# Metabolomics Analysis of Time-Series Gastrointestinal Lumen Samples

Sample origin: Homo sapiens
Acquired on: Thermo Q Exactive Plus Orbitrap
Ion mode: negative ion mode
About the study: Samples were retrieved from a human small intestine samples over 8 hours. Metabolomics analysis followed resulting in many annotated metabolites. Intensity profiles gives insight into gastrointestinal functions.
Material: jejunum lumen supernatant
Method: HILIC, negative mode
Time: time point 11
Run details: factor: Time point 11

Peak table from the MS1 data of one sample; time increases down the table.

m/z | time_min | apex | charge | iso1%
368.043 | 1.34 | 2.4e5 | - | -
94.028 | 1.34 | 2.3e5 | - | -
297.006 | 1.34 | 1.6e5 | - | -
243.159 | 1.34 | 1.5e5 | - | -
103.758 | 1.35 | 4.7e5 | - | -
224.802 | 1.35 | 3.7e5 | - | -
226.800 | 1.35 | 2.6e5 | - | -
335.075 | 1.35 | 2.5e5 | 1 | 18
103.760 | 1.35 | 2.3e5 | - | -
161.023 | 1.35 | 1.7e5 | - | -
170.974 | 1.35 | 1.3e5 | - | -
218.996 | 1.35 | 1.0e5 | - | -
483.019 | 1.35 | 1.0e5 | - | -
104.009 | 1.35 | 9.4e4 | - | -
195.065 | 1.35 | 8.8e4 | - | -
89.023 | 1.36 | 3.4e5 | - | -
273.006 | 1.36 | 1.2e5 | - | -
274.038 | 1.36 | 1.0e5 | - | -
289.001 | 1.36 | 9.0e4 | - | -
206.995 | 1.36 | 5.0e5 | - | -
134.893 | 1.36 | 2.6e5 | - | -
181.013 | 1.36 | 2.2e5 | 1 | 6
199.060 | 1.36 | 1.9e5 | - | -
159.101 | 1.36 | 9.9e4 | - | -
367.011 | 1.37 | 2.9e5 | 1 | 18
171.065 | 1.37 | 2.7e5 | - | -
315.180 | 1.37 | 1.5e5 | - | -
233.044 | 1.37 | 2.2e5 | - | -
331.048 | 1.37 | 2.0e5 | - | -
172.990 | 1.37 | 1.8e5 | - | -
166.049 | 1.37 | 1.8e5 | - | -
435.015 | 1.37 | 1.7e5 | - | -
328.006 | 1.37 | 1.4e5 | 2 | 31
229.143 | 1.37 | 1.4e5 | - | -
101.023 | 1.37 | 1.3e5 | - | -
272.022 | 1.37 | 1.3e5 | - | -
129.000 | 1.37 | 1.1e5 | - | -
61.501 | 1.37 | 9.3e4 | - | -
179.033 | 1.38 | 6.3e5 | 1 | 11
221.044 | 1.38 | 5.0e5 | 1 | 13
144.922 | 1.38 | 4.8e5 | - | -
349.091 | 1.38 | 2.1e5 | - | -
303.017 | 1.38 | 1.8e5 | 1 | 13
604.042 | 1.38 | 1.5e5 | - | -
108.044 | 1.38 | 1.0e5 | - | -
136.890 | 1.38 | 9.6e4 | - | -
150.054 | 1.39 | 2.3e5 | - | -
577.064 | 1.39 | 1.9e5 | 1 | 29
275.022 | 1.39 | 1.3e5 | - | -
153.867 | 1.39 | 1.0e5 | - | -
212.001 | 1.39 | 4.6e5 | - | -
115.038 | 1.39 | 1.2e5 | - | -
299.022 | 1.39 | 1.0e5 | - | -
103.758 | 1.40 | 3.1e5 | - | -
372.110 | 1.40 | 2.4e5 | 1 | 18
418.031 | 1.40 | 1.7e5 | - | -
103.760 | 1.40 | 1.6e5 | - | -
183.065 | 1.41 | 2.5e5 | 1 | 11
245.000 | 1.41 | 2.5e5 | - | -
489.015 | 1.41 | 2.2e5 | 1 | 21
335.075 | 1.41 | 2.0e5 | 1 | 17
307.081 | 1.41 | 1.9e5 | - | -
161.023 | 1.41 | 1.3e5 | - | -
319.012 | 1.41 | 1.1e5 | - | -
160.039 | 1.41 | 8.6e4 | - | -
215.127 | 1.42 | 5.3e5 | - | -
506.041 | 1.42 | 4.4e5 | 1 | 25
125.059 | 1.42 | 4.4e5 | - | -
270.991 | 1.42 | 3.4e5 | - | -
409.058 | 1.42 | 2.5e5 | 1 | 21
295.081 | 1.42 | 2.2e5 | 1 | 15
218.995 | 1.42 | 1.8e5 | - | -
219.013 | 1.42 | 1.5e5 | - | -
534.072 | 1.42 | 1.3e5 | 1 | 25
189.054 | 1.42 | 1.2e5 | - | -
457.152 | 1.42 | 1.1e5 | - | -
286.001 | 1.42 | 9.6e4 | - | -
241.975 | 1.43 | 6.5e5 | 1 | 8
144.922 | 1.43 | 5.5e5 | - | -
368.079 | 1.43 | 4.8e5 | 1 | 18
369.172 | 1.43 | 4.7e5 | 1 | 18
101.932 | 1.43 | 2.7e5 | 1 | 9
417.084 | 1.43 | 2.5e5 | 1 | 22
111.007 | 1.43 | 1.3e5 | - | -
370.095 | 1.43 | 1.3e5 | - | -
274.001 | 1.43 | 1.1e5 | - | -
265.070 | 1.43 | 9.4e4 | - | -
255.050 | 1.43 | 8.6e4 | - | -
112.984 | 1.44 | 4.6e5 | - | -
154.997 | 1.44 | 3.6e5 | - | -
249.076 | 1.44 | 3.0e5 | 1 | 13
211.060 | 1.44 | 2.5e5 | - | -
431.136 | 1.44 | 2.4e5 | - | -
253.070 | 1.44 | 1.4e5 | 1 | 12
171.830 | 1.44 | 1.3e5 | - | -
98.937 | 1.44 | 1.2e5 | - | -
217.016 | 1.44 | 9.7e4 | - | -
243.992 | 1.44 | 9.6e4 | - | -
447.058 | 1.44 | 9.5e4 | - | -
275.093 | 1.44 | 8.9e4 | - | -
263.091 | 1.44 | 8.4e4 | - | -
115.919 | 1.45 | 6.4e5 | - | -
89.023 | 1.45 | 3.6e5 | - | -
535.308 | 1.45 | 3.4e5 | 1 | 29
152.985 | 1.45 | 2.8e5 | - | -
169.832 | 1.45 | 2.8e5 | - | -
113.059 | 1.45 | 2.2e5 | - | -
205.016 | 1.45 | 1.7e5 | - | -
399.146 | 1.45 | 1.5e5 | - | -
257.065 | 1.45 | 1.4e5 | - | -
200.091 | 1.45 | 1.2e5 | - | -
137.023 | 1.45 | 2.6e5 | 1 | 9
167.835 | 1.45 | 2.5e5 | - | -
349.091 | 1.45 | 1.8e5 | 1 | 19
317.032 | 1.45 | 9.2e4 | - | -
284.022 | 1.46 | 6.2e5 | 1 | 11
201.112 | 1.46 | 5.9e5 | 1 | 11
100.959 | 1.46 | 3.1e5 | - | -
126.951 | 1.46 | 1.3e5 | - | -
131.070 | 1.46 | 1.3e5 | - | -
269.066 | 1.46 | 1.2e5 | - | -
228.159 | 1.47 | 6.0e5 | 1 | 14
439.068 | 1.47 | 2.4e5 | 1 | 25
167.070 | 1.47 | 1.7e5 | - | -
260.006 | 1.47 | 1.6e5 | 2 | 25
410.228 | 1.47 | 1.2e5 | - | -
465.320 | 1.47 | 1.1e5 | 1 | 35
254.102 | 1.47 | 9.4e4 | - | -
202.016 | 1.47 | 2.7e5 | - | -
237.075 | 1.47 | 2.4e5 | 1 | 15
349.022 | 1.47 | 1.5e5 | - | -
313.001 | 1.48 | 1.3e5 | - | -
393.063 | 1.49 | 3.5e5 | - | -
236.006 | 1.49 | 3.3e5 | - | -
290.102 | 1.49 | 2.0e5 | - | -
247.027 | 1.49 | 1.2e5 | - | -
506.088 | 1.50 | 4.3e5 | - | -
143.033 | 1.50 | 3.3e5 | - | -
165.018 | 1.50 | 2.0e5 | - | -
125.095 | 1.50 | 1.3e5 | - | -
136.861 | 1.50 | 1.3e5 | - | -
178.049 | 1.50 | 1.3e5 | - | -
239.054 | 1.50 | 1.1e5 | - | -
207.029 | 1.50 | 1.1e5 | - | -
297.999 | 1.50 | 9.6e4 | - | -
435.058 | 1.50 | 5.2e5 | - | -
79.956 | 1.50 | 4.4e5 | - | -
455.245 | 1.50 | 3.9e5 | - | -
427.178 | 1.50 | 3.8e5 | - | -
243.086 | 1.50 | 3.6e5 | - | -
134.863 | 1.50 | 3.0e5 | - | -
191.000 | 1.50 | 2.7e5 | - | -
347.042 | 1.50 | 2.2e5 | - | -
259.081 | 1.50 | 1.8e5 | - | -
188.985 | 1.50 | 1.4e5 | - | -
79.954 | 1.50 | 1.3e5 | - | -
483.013 | 1.50 | 1.2e5 | - | -
256.082 | 1.50 | 1.0e5 | - | -
185.080 | 1.51 | 7.3e5 | - | -
138.054 | 1.51 | 5.4e5 | - | -
499.308 | 1.51 | 4.7e5 | - | -
115.075 | 1.51 | 2.0e5 | - | -
240.086 | 1.51 | 1.9e5 | - | -
267.086 | 1.51 | 1.4e5 | - | -
129.018 | 1.51 | 1.3e5 | - | -
182.044 | 1.51 | 1.3e5 | - | -
277.070 | 1.51 | 1.2e5 | - | -
341.032 | 1.51 | 1.1e5 | - | -
389.089 | 1.51 | 9.4e4 | - | -
211.096 | 1.51 | 9.0e4 | - | -
247.060 | 1.51 | 8.5e4 | - | -
153.054 | 1.52 | 7.4e5 | - | -
163.023 | 1.52 | 4.6e5 | - | -
169.049 | 1.52 | 4.4e5 | 1 | 9
261.133 | 1.52 | 3.7e5 | - | -
441.284 | 1.52 | 3.0e5 | - | -
300.139 | 1.52 | 2.9e5 | - | -
210.076 | 1.52 | 2.5e5 | - | -
329.113 | 1.52 | 2.0e5 | - | -
495.331 | 1.52 | 1.9e5 | 1 | 37
239.996 | 1.52 | 1.8e5 | - | -
439.268 | 1.52 | 1.7e5 | - | -
493.315 | 1.52 | 1.6e5 | 1 | 35
467.300 | 1.52 | 1.6e5 | - | -
207.065 | 1.52 | 1.6e5 | - | -
513.287 | 1.52 | 1.5e5 | - | -
177.039 | 1.52 | 1.5e5 | - | -
159.065 | 1.52 | 1.4e5 | - | -
208.060 | 1.52 | 1.3e5 | - | -
279.086 | 1.52 | 1.3e5 | - | -
491.299 | 1.52 | 1.3e5 | - | -
221.081 | 1.52 | 1.1e5 | - | -
469.315 | 1.52 | 1.1e5 | - | -
465.284 | 1.52 | 1.1e5 | - | -
335.112 | 1.52 | 1.1e5 | - | -
319.081 | 1.52 | 1.1e5 | - | -
268.118 | 1.52 | 1.0e5 | - | -
269.128 | 1.52 | 1.0e5 | - | -
196.024 | 1.52 | 9.9e4 | - | -
195.065 | 1.52 | 9.3e4 | - | -
205.049 | 1.52 | 8.9e4 | - | -
281.102 | 1.52 | 8.9e4 | - | -
291.086 | 1.52 | 8.9e4 | - | -
125.023 | 1.52 | 8.8e4 | - | -
565.282 | 1.52 | 8.6e4 | - | -
197.080 | 1.52 | 8.4e4 | - | -
413.162 | 1.53 | 6.4e5 | 1 | 23
399.183 | 1.53 | 5.5e5 | - | -
234.076 | 1.53 | 5.5e5 | - | -
551.303 | 1.53 | 4.5e5 | 1 | 32
223.060 | 1.53 | 3.5e5 | - | -
511.326 | 1.53 | 2.5e5 | - | -
307.081 | 1.53 | 2.1e5 | 1 | 16
515.303 | 1.53 | 2.0e5 | - | -
331.128 | 1.53 | 1.5e5 | 1 | 18
193.049 | 1.53 | 1.3e5 | - | -
509.310 | 1.53 | 9.3e4 | - | -
132.866 | 1.53 | 4.5e5 | - | -
187.940 | 1.53 | 2.7e5 | - | -
255.113 | 1.53 | 1.6e5 | 1 | 19
181.049 | 1.54 | 4.0e5 | - | -
287.055 | 1.54 | 2.6e5 | 1 | 18
297.123 | 1.54 | 1.4e5 | 1 | 19
253.133 | 1.54 | 1.0e5 | - | -
112.984 | 1.55 | 3.9e5 | - | -
211.046 | 1.55 | 1.7e5 | - | -
231.050 | 1.55 | 9.2e4 | - | -
84.007 | 1.56 | 1.9e5 | - | -
61.987 | 1.56 | 6.0e5 | - | -
65.013 | 1.56 | 2.8e5 | - | -
95.023 | 1.57 | 7.0e5 | 1 | 4
115.919 | 1.57 | 6.9e5 | - | -
301.001 | 1.57 | 1.0e5 | - | -
160.934 | 1.57 | 1.4e5 | - | -
191.055 | 1.58 | 1.3e5 | 1 | 12
223.023 | 1.58 | 9.1e4 | - | -
116.919 | 1.58 | 1.1e5 | - | -
140.984 | 1.58 | 9.3e4 | - | -
199.027 | 1.59 | 1.8e5 | - | -
113.023 | 1.59 | 4.3e5 | 1 | 5
201.039 | 1.60 | 2.5e5 | 1 | 9
116.927 | 1.60 | 3.4e5 | - | -
157.049 | 1.61 | 7.0e5 | 1 | 7
144.922 | 1.61 | 6.3e5 | - | -
112.984 | 1.61 | 4.4e5 | - | -
197.806 | 1.61 | 8.8e4 | - | -
113.059 | 1.62 | 1.4e5 | - | -
99.924 | 1.62 | 9.4e4 | - | -
333.027 | 1.62 | 3.7e5 | 1 | 12
117.054 | 1.62 | 3.2e5 | - | -
213.039 | 1.62 | 2.7e5 | 1 | 11
417.084 | 1.63 | 2.8e5 | 1 | 20
212.055 | 1.63 | 1.8e5 | - | -
221.901 | 1.63 | 8.4e4 | - | -
111.043 | 1.64 | 3.8e5 | 1 | 7
89.023 | 1.64 | 3.8e5 | - | -
185.080 | 1.64 | 2.9e5 | 1 | 15
138.054 | 1.64 | 1.9e5 | - | -
207.050 | 1.64 | 1.2e5 | - | -
321.027 | 1.65 | 1.8e5 | 1 | 16
161.044 | 1.65 | 1.6e5 | - | -
269.066 | 1.65 | 1.1e5 | 1 | 8
155.864 | 1.65 | 8.5e4 | - | -
192.980 | 1.65 | 1.6e5 | - | -
153.867 | 1.65 | 1.2e5 | - | -
153.054 | 1.66 | 1.8e5 | 1 | 10
96.958 | 1.66 | 1.4e5 | - | -
64.747 | 1.67 | 2.1e5 | - | -
199.060 | 1.67 | 1.1e5 | - | -
179.033 | 1.67 | 5.6e5 | 1 | 10
244.003 | 1.67 | 2.7e5 | 2 | 24
135.043 | 1.67 | 1.7e5 | 1 | 11
64.748 | 1.67 | 1.2e5 | - | -
257.077 | 1.68 | 1.9e5 | 1 | 16
222.990 | 1.68 | 1.3e5 | - | -
86.031 | 1.68 | 8.5e4 | - | -
137.023 | 1.69 | 2.1e5 | - | -
82.952 | 1.69 | 1.7e5 | - | -
186.076 | 1.69 | 1.6e5 | - | -
173.044 | 1.69 | 1.2e5 | - | -
219.050 | 1.69 | 1.3e5 | - | -
429.048 | 1.70 | 3.9e5 | 1 | 22
65.013 | 1.70 | 3.0e5 | - | -
111.007 | 1.70 | 1.4e5 | - | -
465.102 | 1.70 | 9.8e4 | - | -
145.049 | 1.70 | 2.1e5 | - | -
297.144 | 1.70 | 1.1e5 | - | -
247.917 | 1.71 | 1.0e5 | - | -
150.054 | 1.71 | 3.3e5 | - | -
461.031 | 1.71 | 1.7e5 | 1 | 15
83.023 | 1.71 | 1.1e5 | - | -
85.013 | 1.72 | 1.7e5 | - | -
252.015 | 1.72 | 1.5e5 | - | -
86.031 | 1.73 | 6.9e5 | - | -
503.030 | 1.73 | 5.8e5 | - | -
252.008 | 1.73 | 4.5e5 | - | -
171.028 | 1.73 | 2.6e5 | - | -
423.074 | 1.73 | 2.1e5 | 1 | 28
506.089 | 1.73 | 2.1e5 | 1 | 22
382.020 | 1.73 | 1.2e5 | - | -
131.022 | 1.73 | 5.3e5 | - | -
89.023 | 1.74 | 3.4e5 | - | -
258.007 | 1.74 | 5.3e5 | 1 | 12
447.058 | 1.74 | 1.9e5 | 1 | 11
504.034 | 1.74 | 1.3e5 | - | -
252.511 | 1.74 | 1.2e5 | - | -
548.088 | 1.75 | 1.3e5 | 1 | 18
186.112 | 1.75 | 2.4e5 | - | -
228.943 | 1.77 | 2.7e5 | - | -
116.927 | 1.77 | 2.2e5 | - | -
72.016 | 1.77 | 9.9e4 | - | -
218.995 | 1.77 | 1.4e5 | - | -
281.027 | 1.78 | 3.9e5 | 1 | 11
229.006 | 1.78 | 1.0e5 | - | -
124.990 | 1.78 | 9.4e4 | - | -
145.049 | 1.78 | 1.1e5 | - | -
272.022 | 1.79 | 5.0e5 | 1 | 12
267.011 | 1.79 | 1.5e5 | - | -
214.928 | 1.79 | 1.2e5 | - | -
457.025 | 1.79 | 1.8e5 | 1 | 27
502.083 | 1.79 | 1.6e5 | 1 | 21
184.060 | 1.80 | 1.7e5 | - | -
117.006 | 1.80 | 1.4e5 | - | -
269.066 | 1.80 | 1.1e5 | - | -
479.007 | 1.80 | 1.0e5 | - | -
114.997 | 1.80 | 9.7e4 | - | -
116.005 | 1.80 | 6.9e5 | - | -
115.024 | 1.80 | 1.4e5 | - | -
172.096 | 1.81 | 2.4e5 | - | -
115.007 | 1.81 | 1.0e5 | - | -
115.008 | 1.81 | 8.7e4 | - | -
103.038 | 1.81 | 2.5e5 | - | -
199.071 | 1.81 | 1.8e5 | - | -
257.077 | 1.82 | 3.0e5 | 1 | 12
317.086 | 1.82 | 1.1e5 | - | -
159.065 | 1.83 | 5.5e5 | - | -
266.017 | 1.83 | 2.2e5 | 2 | 30
134.893 | 1.84 | 1.7e5 | - | -
242.012 | 1.84 | 1.1e5 | - | -
165.018 | 1.85 | 6.6e5 | 1 | 8
235.060 | 1.85 | 9.5e4 | - | -
121.028 | 1.85 | 2.0e5 | 1 | 9
274.092 | 1.85 | 1.0e5 | - | -
116.927 | 1.87 | 2.6e5 | - | -
140.984 | 1.87 | 9.2e4 | - | -
115.919 | 1.87 | 6.6e5 | - | -
144.922 | 1.87 | 4.7e5 | - | -
281.065 | 1.88 | 9.5e4 | 1 | 17
137.034 | 1.88 | 4.9e5 | 1 | 8
178.049 | 1.88 | 1.4e5 | - | -
173.019 | 1.89 | 2.6e5 | 1 | 8
115.919 | 1.90 | 6.9e5 | - | -
89.023 | 1.90 | 4.4e5 | 1 | 4
211.082 | 1.90 | 2.3e5 | - | -
413.162 | 1.90 | 2.0e5 | - | -
201.039 | 1.90 | 1.7e5 | - | -
259.009 | 1.90 | 1.3e5 | - | -
239.055 | 1.90 | 1.3e5 | 1 | 17
415.178 | 1.90 | 1.2e5 | 1 | 23
169.049 | 1.90 | 1.1e5 | - | -
293.066 | 1.93 | 3.7e5 | 1 | 17
269.066 | 1.93 | 2.3e5 | 1 | 15
315.071 | 1.93 | 1.6e5 | 1 | 13
220.060 | 1.93 | 3.3e5 | - | -
61.987 | 1.93 | 3.3e5 | - | -
205.049 | 1.93 | 1.1e5 | - | -
144.922 | 1.94 | 5.6e5 | - | -
89.023 | 1.95 | 4.0e5 | - | -
193.049 | 1.95 | 2.9e5 | 1 | 13
116.927 | 1.96 | 3.1e5 | - | -
68.251 | 1.96 | 1.0e5 | - | -
134.893 | 1.96 | 2.0e5 | - | -
190.049 | 1.96 | 1.9e5 | - | -
65.013 | 1.97 | 2.4e5 | - | -
185.044 | 1.97 | 7.0e5 | 1 | 9
144.922 | 1.97 | 5.2e5 | - | -
84.007 | 1.97 | 1.4e5 | - | -
336.079 | 1.97 | 1.3e5 | - | -
279.086 | 1.97 | 9.7e4 | - | -
283.129 | 1.97 | 8.6e4 | - | -
287.524 | 1.98 | 1.7e5 | 2 | 24
61.987 | 1.99 | 4.0e5 | - | -
169.832 | 2.00 | 2.3e5 | - | -
113.023 | 2.00 | 1.7e5 | - | -
171.830 | 2.00 | 1.2e5 | - | -
207.065 | 2.00 | 9.7e4 | - | -
167.835 | 2.00 | 2.1e5 | - | -
158.081 | 2.00 | 1.2e5 | - | -
207.028 | 2.01 | 2.1e5 | - | -
287.022 | 2.02 | 6.9e5 | - | -
144.922 | 2.02 | 5.8e5 | - | -
199.060 | 2.02 | 5.7e5 | 1 | 10
112.984 | 2.02 | 4.1e5 | - | -
187.060 | 2.02 | 3.9e5 | 1 | 9
201.021 | 2.02 | 8.9e4 | - | -
211.018 | 2.02 | 7.0e5 | 1 | 9
447.058 | 2.02 | 5.9e5 | 1 | 19
61.987 | 2.02 | 5.2e5 | - | -
65.013 | 2.02 | 2.4e5 | - | -
272.022 | 2.02 | 1.7e5 | - | -
